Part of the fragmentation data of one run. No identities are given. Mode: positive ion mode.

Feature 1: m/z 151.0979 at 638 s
Dominant, 33-100%: m/z 110.0716 111.0794 151.0977
Intermediate, 8-33%: m/z 67.0297 68.0501 69.0453 83.0609 109.0765 124.0871 134.0712
Minor, 0-8%: m/z 68.0330 82.0656 84.0562 95.0608 97.0763 107.0607 122.0715 135.0918

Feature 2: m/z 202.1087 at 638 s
Dominant, 33-100%: m/z 161.0821
Intermediate, 8-33%: m/z 120.0558 202.1086
Minor, 0-8%: m/z 68.0501 79.0295 93.0451 95.0608 102.0915 114.9565 119.0607 121.0640 132.9671 134.0713 162.0881 175.0977 179.0926

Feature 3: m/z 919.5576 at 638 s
Dominant, 33-100%: m/z 503.2441 531.2390 559.2332 591.2601
Intermediate, 8-33%: m/z 311.2945 476.2630 485.2332 504.2505 513.2297 515.2441 532.2419 541.2193 560.2382 592.2608 599.2635 659.2852
Minor, 0-8%: m/z 475.2066 477.2699

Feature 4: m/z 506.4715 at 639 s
Dominant, 33-100%: m/z 434.3779 506.4720
Intermediate, 8-33%: m/z 435.3812
Minor, 0-8%: m/z 57.0706 71.0860 89.0603 134.0967 311.2941 322.2518 323.2568 364.2978 378.3145 436.3841

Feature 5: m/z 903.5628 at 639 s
Dominant, 33-100%: m/z 460.2249 461.2301 492.2519 519.2382
Intermediate, 8-33%: m/z 459.2169 473.2333 493.2548 505.2207 520.2437 533.2542 547.2701 548.2752 575.2651 593.2757 606.2828 635.2858 825.5298
Minor, 0-8%: m/z 515.2442

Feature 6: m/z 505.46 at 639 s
Dominant, 33-100%: m/z 434.3778
Intermediate, 8-33%: m/z 435.3810
Minor, 0-8%: m/z 57.0706 311.2943 322.2517 433.3664 490.4391

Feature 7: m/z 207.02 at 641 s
Dominant, 33-100%: m/z 115.9643
Intermediate, 8-33%: m/z 133.9747 137.0821
Minor, 0-8%: m/z 95.0607 109.0763 110.0717 112.0873 116.9717 123.0804 124.0870 148.0868 150.1022 161.0822 165.0772 165.1132 179.0931 184.0016 189.1135

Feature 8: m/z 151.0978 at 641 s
Dominant, 33-100%: m/z 110.0715 111.0794 151.0977
Intermediate, 8-33%: m/z 67.0297 68.0501 69.0453 83.0609 84.0561 109.0764 124.0870 134.0712
Minor, 0-8%: m/z 68.0330 82.0656 93.0450 95.0608 97.0764 122.0716 135.0917

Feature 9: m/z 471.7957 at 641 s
Dominant, 33-100%: m/z 64.0551
Intermediate, 8-33%: m/z 64.0516 209.0809
Minor, 0-8%: m/z 61.9109 93.0700 440.8541

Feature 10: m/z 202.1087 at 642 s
Dominant, 33-100%: m/z 161.0821
Intermediate, 8-33%: m/z 120.0557 202.1085
Minor, 0-8%: m/z 68.0500 79.0296 93.0451 95.0608 102.0917 114.9564 119.0606 121.0641 134.0712 145.1011 162.0885 175.0976 179.0923

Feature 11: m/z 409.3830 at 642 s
Dominant, 33-100%: m/z 81.0704 95.0859 109.1015 123.1169 137.1325 149.1325
Intermediate, 8-33%: m/z 63.9300 69.0703 107.0858 111.1172 121.1015 135.1166 163.1481 203.1788 231.2105 271.2418 308.8072 314.8167

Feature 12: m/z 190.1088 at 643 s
Dominant, 33-100%: m/z 107.0606 148.0867 149.0819 150.0901 190.1079
Intermediate, 8-33%: m/z 66.0344 67.0297 80.0501 95.0855 107.0858 108.0555 109.0761 110.0714 111.0793 122.0716 124.0867 163.0975 173.0821

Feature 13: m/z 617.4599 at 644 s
Dominant, 33-100%: m/z 617.4590
Minor, 0-8%: m/z 65.9256 65.9307 65.9337 81.0704 83.0862 95.0860 114.0149 125.0153

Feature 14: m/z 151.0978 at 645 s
Dominant, 33-100%: m/z 110.0716 111.0794 151.0977
Intermediate, 8-33%: m/z 67.0297 68.0501 69.0453 83.0609 109.0766 124.0870 134.0712
Minor, 0-8%: m/z 68.0331 82.0657 84.0561 95.0607 97.0765 112.0828 122.0714 135.0918

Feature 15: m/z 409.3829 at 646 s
Dominant, 33-100%: m/z 81.0703 95.0859 109.1014 121.1013 123.1169 137.1325
Intermediate, 8-33%: m/z 63.9693 69.0705 107.0858 133.1014 135.1168 149.1324 161.1321 163.1479 177.1635 191.1791 308.8087 314.8174

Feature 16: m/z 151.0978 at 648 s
Dominant, 33-100%: m/z 110.0716 111.0794 151.0977
Intermediate, 8-33%: m/z 67.0297 68.0500 69.0453 83.0609 109.0764 124.0871 134.0712
Minor, 0-8%: m/z 68.0331 82.0656 84.0561 95.0609 97.0763 107.0605 122.0716 135.0918

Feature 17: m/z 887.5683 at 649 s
Dominant, 33-100%: m/z 459.2171 473.2339 533.2547 575.2645 593.2746 827.5463 828.5489 887.5656
Intermediate, 8-33%: m/z 460.2214 461.2330 487.2495 515.2436 517.2586 519.2368 534.2563 547.2729 594.2764 809.5359

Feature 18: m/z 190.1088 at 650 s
Dominant, 33-100%: m/z 107.0607 148.0868 149.0820 150.0902 190.1081
Intermediate, 8-33%: m/z 66.0344 67.0296 80.0500 81.0453 108.0558 109.0763 110.0715 111.0793 122.0714 124.0870 133.1012 163.0973 173.0817

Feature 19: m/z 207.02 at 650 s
Dominant, 33-100%: m/z 115.9642
Intermediate, 8-33%: m/z 133.9747 137.0821
Minor, 0-8%: m/z 56.0501 95.0610 112.0871 116.9718 123.0806 123.0919 124.0866 148.0865 156.9906 161.0822 165.0773 165.1131 179.0926 184.0016 189.1133

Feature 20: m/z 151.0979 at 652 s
Dominant, 33-100%: m/z 110.0716 111.0794 151.0976
Intermediate, 8-33%: m/z 67.0297 68.0501 69.0453 83.0609 109.0764 124.0870 134.0713
Minor, 0-8%: m/z 56.0502 68.0330 82.0656 84.0561 97.0763 112.0825 122.0715 135.0917

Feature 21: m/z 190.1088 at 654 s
Dominant, 33-100%: m/z 107.0607 148.0868 149.0820 150.0902 190.1080
Intermediate, 8-33%: m/z 66.0345 67.0296 80.0500 81.0452 108.0561 109.0762 110.0714 111.0797 122.0715 124.0869 147.0663 163.0977 173.0820

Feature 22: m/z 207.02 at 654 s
Dominant, 33-100%: m/z 115.9643
Intermediate, 8-33%: m/z 133.9747 137.0822
Minor, 0-8%: m/z 95.0608 112.0873 116.9719 148.0869 156.9906 161.0824 164.0931 165.0775 165.1134 165.9910 179.0930 184.0015 189.1134

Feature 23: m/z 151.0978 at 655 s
Dominant, 33-100%: m/z 110.0716 111.0794 151.0977
Intermediate, 8-33%: m/z 67.0297 68.0501 69.0454 83.0608 109.0764 124.0870 134.0713
Minor, 0-8%: m/z 56.0501 68.0330 82.0656 84.0561 95.0607 97.0763 122.0714 135.0918

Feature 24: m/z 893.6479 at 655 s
Dominant, 33-100%: m/z 653.4391 805.5586 806.5623 893.6469
Intermediate, 8-33%: m/z 121.0262 138.0288 167.0316 409.1831 479.2589 497.2706 581.4157 654.4437 667.4515 709.4995 875.6324
Minor, 0-8%: m/z 95.0106 710.5004 753.5203

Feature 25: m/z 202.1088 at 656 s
Dominant, 33-100%: m/z 161.0821
Intermediate, 8-33%: m/z 120.0558 202.1087
Minor, 0-8%: m/z 62.0607 64.0390 68.0501 79.0296 93.0452 95.0606 102.0916 114.9565 119.0607 121.0642 132.9666 134.0714 162.0879 175.0976 179.0926

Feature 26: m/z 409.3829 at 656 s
Dominant, 33-100%: m/z 81.0704 95.0859 109.1014 121.1013 123.1170 137.1324 149.1323
Intermediate, 8-33%: m/z 69.0704 107.0858 111.1171 135.1169 147.1167 161.1321 163.1475 175.1481 177.1638 231.2106 271.2417

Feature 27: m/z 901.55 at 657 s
Dominant, 33-100%: m/z 545.2180
Intermediate, 8-33%: m/z 499.2126 517.2231 518.2274 529.2233 546.2216 561.2115 573.2128 605.2399
Minor, 0-8%: m/z 69.0705 501.2379 527.2065 530.2263 535.2315 555.2029 562.2156 563.2274 574.2169

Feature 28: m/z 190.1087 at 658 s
Dominant, 33-100%: m/z 107.0607 148.0868 149.0819 150.0902 190.1081
Intermediate, 8-33%: m/z 66.0343 67.0297 80.0500 81.0452 95.0861 108.0555 109.0761 110.0715 111.0794 122.0715 147.0659 163.0975 173.0821

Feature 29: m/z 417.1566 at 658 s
Dominant, 33-100%: m/z 417.1566
Intermediate, 8-33%: m/z 98.0968 151.0755 182.1543
Minor, 0-8%: m/z 65.9276 65.9322 65.9353 99.0998 183.1573 191.1067 236.0096 297.2784 311.2939 327.8188

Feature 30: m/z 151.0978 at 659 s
Dominant, 33-100%: m/z 110.0716 111.0794 151.0977
Intermediate, 8-33%: m/z 67.0297 68.0501 69.0453 83.0609 109.0765 124.0870 134.0713
Minor, 0-8%: m/z 68.0330 82.0656 84.0561 93.0452 95.0606 97.0765 107.0605 122.0716

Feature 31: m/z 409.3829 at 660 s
Dominant, 33-100%: m/z 81.0704 95.0859 109.1014 123.1170 137.1324 149.1327
Intermediate, 8-33%: m/z 64.0405 69.0705 107.0857 121.1014 133.1012 135.1167 147.1167 163.1481 231.2106 271.2420 308.8082 409.3830

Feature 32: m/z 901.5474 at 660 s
Dominant, 33-100%: m/z 545.2182
Intermediate, 8-33%: m/z 64.0789 499.2127 517.2235 518.2271 529.2228 546.2213 561.2130 573.2145 605.2413
Minor, 0-8%: m/z 69.0706 500.2224 516.2125 530.2270 535.2338 555.2029 562.2207 563.2252

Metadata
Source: Euphorbiaceae
MS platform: Q-Exactive Plus
Preparation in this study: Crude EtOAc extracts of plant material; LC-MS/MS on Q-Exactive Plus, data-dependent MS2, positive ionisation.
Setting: New Caledonia
Method: Q-Exactive Plus, ddMS2, positive mode
Extract: ethyl acetate
Material: plant crude extract
Title: New Caledonian Euphorbiaceae part2
Accession: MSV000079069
